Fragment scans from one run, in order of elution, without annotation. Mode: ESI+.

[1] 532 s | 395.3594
Weak, below 15%: [161.1262 / 173.1302 / 175.1552 / 202.0112 / 275.2827 / 333.2747]
Medium, 15-50%: [133.1063 / 145.1007 / 202.1753]
Strong, above 50% of base peak: [395.3640]

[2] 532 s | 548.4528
Strong, above 50% of base peak: [213.0143 / 214.1603 / 277.2629 / 366.3287 / 366.9003 / 431.8266 / 478.3553 / 527.0356 / 540.4047 / 545.3841]

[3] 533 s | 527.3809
Strong, above 50% of base peak: [169.0585 / 250.2174 / 277.9892 / 280.2536 / 395.2546 / 441.0531 / 457.3650 / 483.3526 / 490.4603 / 525.3326]

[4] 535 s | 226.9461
Medium, 15-50%: [159.9690 / 167.1183 / 191.1819 / 225.1151]
Strong, above 50% of base peak: [158.9634]

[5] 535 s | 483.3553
Strong, above 50% of base peak: [111.0859 / 243.9452 / 264.9325 / 341.2634 / 369.2877 / 383.2759 / 440.3102 / 441.4261 / 463.2373 / 481.3691]

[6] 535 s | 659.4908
Strong, above 50% of base peak: [171.0157 / 412.3686 / 430.9056 / 566.3680 / 636.3987 / 637.3776 / 657.3298 / 657.4250 / 657.4709 / 657.9831]

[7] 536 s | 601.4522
Medium, 15-50%: [327.8717 / 362.9350 / 490.4890 / 515.8051]
Strong, above 50% of base peak: [179.9499 / 226.9409 / 411.3434 / 464.3892 / 598.4358 / 599.4444]

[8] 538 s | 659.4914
Strong, above 50% of base peak: [274.1463 / 400.2598 / 403.3477 / 456.8354 / 458.8173 / 482.3769 / 524.9081 / 625.4635 / 657.1086 / 657.4509]

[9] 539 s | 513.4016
Strong, above 50% of base peak: [168.1079 / 190.1322 / 203.0966 / 229.8521 / 242.9337 / 329.0847 / 353.3123 / 382.8465 / 481.4914 / 510.3695]

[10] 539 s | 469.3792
Medium, 15-50%: [164.8056 / 230.8913 / 235.1906 / 297.9032 / 301.2102 / 339.7524 / 360.3316 / 388.6985 / 424.9030]
Strong, above 50% of base peak: [467.3620]

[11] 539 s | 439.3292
Medium, 15-50%: [371.1758 / 431.1950]
Strong, above 50% of base peak: [238.9199 / 255.1249 / 372.8150 / 437.1670]

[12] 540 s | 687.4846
Medium, 15-50%: [213.1077 / 665.6072 / 668.5168 / 685.4864 / 685.5756]
Strong, above 50% of base peak: [505.5608 / 684.5979 / 684.6465 / 685.4371 / 685.6224]

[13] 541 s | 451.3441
Medium, 15-50%: [133.0929 / 147.0019 / 165.0894 / 175.0503 / 180.9906 / 226.9525 / 433.3760 / 449.1984 / 449.3676]
Strong, above 50% of base peak: [451.3440]

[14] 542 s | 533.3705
Strong, above 50% of base peak: [226.9615 / 282.2751 / 399.2977 / 419.3373 / 433.8108 / 515.2460 / 529.3602 / 529.8549 / 531.3663 / 531.8450]

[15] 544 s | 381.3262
Strong, above 50% of base peak: [135.0564 / 165.7985 / 213.9221 / 224.2113 / 239.2308 / 253.1894 / 333.1883 / 355.3205 / 365.3246 / 365.9525]

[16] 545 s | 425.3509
Strong, above 50% of base peak: [91.0074 / 207.2126 / 220.0578 / 223.1302 / 286.2159 / 292.9627 / 326.9968 / 421.7407 / 421.8061 / 423.3240]

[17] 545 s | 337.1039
Weak, below 15%: [151.1423 / 165.1709 / 207.0608 / 213.1508 / 219.2112 / 240.2287 / 260.7470 / 282.0591]
Medium, 15-50%: [321.3135]
Strong, above 50% of base peak: [337.1044]

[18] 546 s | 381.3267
Weak, below 15%: [180.1609 / 315.2698 / 374.4143]
Medium, 15-50%: [180.0781 / 200.0723 / 220.0813 / 320.2510 / 345.3285 / 355.3232]
Strong, above 50% of base peak: [381.3313]

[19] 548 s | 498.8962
Medium, 15-50%: [158.9635 / 271.1626 / 294.9352 / 295.9171 / 362.9235 / 433.3399 / 441.2751 / 481.3903 / 497.3947]
Strong, above 50% of base peak: [226.9507]

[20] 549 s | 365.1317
Weak, below 15%: [112.1349 / 139.9052 / 158.9633 / 270.2846 / 339.0695 / 349.2230 / 363.1811 / 363.2380]
Medium, 15-50%: [226.9503]
Strong, above 50% of base peak: [365.1360]

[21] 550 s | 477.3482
Medium, 15-50%: [406.3233 / 437.2449 / 439.2991]
Strong, above 50% of base peak: [122.9956 / 226.9548 / 367.2929 / 373.2637 / 407.3430 / 474.4149 / 475.3256]

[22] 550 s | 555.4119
Strong, above 50% of base peak: [141.8163 / 226.9612 / 294.9281 / 485.2490 / 491.4506 / 507.7860 / 523.4091 / 525.3325 / 536.5038 / 551.8718]

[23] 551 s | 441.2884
Medium, 15-50%: [136.1639 / 226.9548 / 234.8909 / 247.1571 / 261.1101 / 270.3108 / 331.2574 / 371.1633]
Strong, above 50% of base peak: [439.3419 / 441.2928]

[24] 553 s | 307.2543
Weak, below 15%: [89.9814 / 122.1234 / 251.1191 / 267.0848 / 267.8237 / 272.0223 / 307.2506]
Medium, 15-50%: [247.1295 / 248.1349]
Strong, above 50% of base peak: [305.1693]

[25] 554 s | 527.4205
Strong, above 50% of base peak: [158.1041 / 226.9453 / 242.2416 / 249.1455 / 362.9128 / 370.3747 / 389.8529 / 460.8373 / 512.5029 / 525.3957]

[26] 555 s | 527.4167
Strong, above 50% of base peak: [122.9317 / 204.9098 / 394.8867 / 446.9666 / 456.8459 / 509.3033 / 523.7190 / 524.3660 / 525.3509 / 525.4147]

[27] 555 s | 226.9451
Medium, 15-50%: [83.0024 / 100.9585 / 114.9364 / 118.9590 / 161.1742 / 174.9972 / 186.9751 / 201.9716 / 225.1445]
Strong, above 50% of base peak: [158.9637]

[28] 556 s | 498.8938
Weak, below 15%: [157.0071 / 178.0913 / 320.8714 / 430.9545]
Medium, 15-50%: [123.9711 / 193.0824 / 210.9106 / 362.9147 / 362.9243]
Strong, above 50% of base peak: [226.9517]

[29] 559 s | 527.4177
Strong, above 50% of base peak: [117.9950 / 126.0562 / 175.9489 / 184.8921 / 226.9492 / 320.8583 / 358.3423 / 385.1779 / 388.7446 / 525.4157]

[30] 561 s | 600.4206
Medium, 15-50%: [272.1974 / 430.9180]
Strong, above 50% of base peak: [226.9491 / 301.7262 / 330.2432 / 330.7361 / 417.7975 / 597.4252 / 597.9144 / 598.5264]

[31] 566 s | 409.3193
Strong, above 50% of base peak: [134.8390 / 216.9338 / 226.9493 / 289.8341 / 318.2425 / 338.0558 / 339.3562 / 406.3282 / 407.2314 / 407.3525]

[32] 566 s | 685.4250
Medium, 15-50%: [158.9700 / 283.2718 / 418.2906 / 476.9598 / 559.4265 / 662.6730 / 682.5106 / 682.5911 / 683.4420]
Strong, above 50% of base peak: [685.4310]

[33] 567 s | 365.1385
Weak, below 15%: [158.9636 / 176.0549 / 226.1165 / 329.3120 / 335.3022 / 348.4319 / 351.6679 / 363.2426]
Medium, 15-50%: [226.9499]
Strong, above 50% of base peak: [365.1357]

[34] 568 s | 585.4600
Weak, below 15%: [209.1111 / 311.0299 / 367.0573 / 520.3699 / 521.3358 / 582.9138]
Medium, 15-50%: [226.9463 / 232.0449 / 583.3127]
Strong, above 50% of base peak: [585.4664]

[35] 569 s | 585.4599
Strong, above 50% of base peak: [194.1629 / 274.7867 / 277.0680 / 311.2758 / 311.9188 / 481.5263 / 538.0369 / 581.8958 / 582.4122 / 583.4754]

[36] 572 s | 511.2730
Weak, below 15%: [144.9395 / 158.9634 / 160.9470 / 161.1314 / 165.1019 / 378.8916 / 508.3633]
Medium, 15-50%: [200.9603 / 474.8144]
Strong, above 50% of base peak: [142.9389]

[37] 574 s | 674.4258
Weak, below 15%: [253.1067 / 647.2693 / 648.1456 / 648.4497]
Medium, 15-50%: [641.4427 / 671.4966 / 672.4367 / 672.4986]
Strong, above 50% of base peak: [640.4397 / 640.9506]

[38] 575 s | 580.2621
Weak, below 15%: [295.3040]
Medium, 15-50%: [142.9395 / 144.9310 / 166.9157 / 210.9278 / 227.9603 / 278.7028 / 539.5552 / 546.8566]
Strong, above 50% of base peak: [164.9192]

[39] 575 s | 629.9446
Strong, above 50% of base peak: [214.1519 / 226.9474 / 301.2234 / 362.9308 / 498.8921 / 626.4344 / 627.4246 / 627.9082 / 628.4252 / 629.9461]

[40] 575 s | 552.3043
Weak, below 15%: [160.9477 / 226.9277 / 289.7486 / 298.3422 / 512.2897 / 513.2844 / 550.6218]
Medium, 15-50%: [299.3468 / 511.2766]
Strong, above 50% of base peak: [142.9381]

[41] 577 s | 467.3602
Strong, above 50% of base peak: [241.2348 / 252.8779 / 287.3477 / 355.1500 / 358.4207 / 400.1915 / 401.2832 / 450.9761 / 456.8704 / 465.3698]

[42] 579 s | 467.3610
Strong, above 50% of base peak: [129.9906 / 204.9101 / 227.1832 / 310.2336 / 313.9713 / 401.2688 / 422.3179 / 426.1427 / 465.3387 / 465.3687]

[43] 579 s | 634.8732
Medium, 15-50%: [169.0459 / 255.2328 / 276.7102 / 294.9390 / 361.2727 / 498.9085 / 617.1453]
Strong, above 50% of base peak: [226.9509 / 362.9242 / 430.9119]

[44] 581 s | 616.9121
Strong, above 50% of base peak: [253.1039 / 349.2649 / 364.8948 / 429.0115 / 558.4856 / 586.9335 / 592.3853 / 594.7419 / 614.4209 / 614.5428]

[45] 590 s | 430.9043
Weak, below 15%: [158.9138 / 158.9639 / 227.9615 / 262.1319 / 294.9376 / 311.3047 / 386.8690 / 415.3294]
Medium, 15-50%: [362.9241]
Strong, above 50% of base peak: [226.9534]

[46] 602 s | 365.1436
Weak, below 15%: [220.9268 / 254.2478 / 271.1265]
Medium, 15-50%: [226.9459 / 313.3893]
Strong, above 50% of base peak: [365.1394]

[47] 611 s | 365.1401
Strong, above 50% of base peak: [158.9685 / 214.9098 / 235.0408 / 250.9355 / 251.9144 / 281.1676 / 300.8818 / 311.9536 / 320.3299 / 325.0278]

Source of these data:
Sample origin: Homo sapiens
Mass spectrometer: maXis
Material: skin swab
Extract: ethanol-water (1:1)
Clinical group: healthy
Method: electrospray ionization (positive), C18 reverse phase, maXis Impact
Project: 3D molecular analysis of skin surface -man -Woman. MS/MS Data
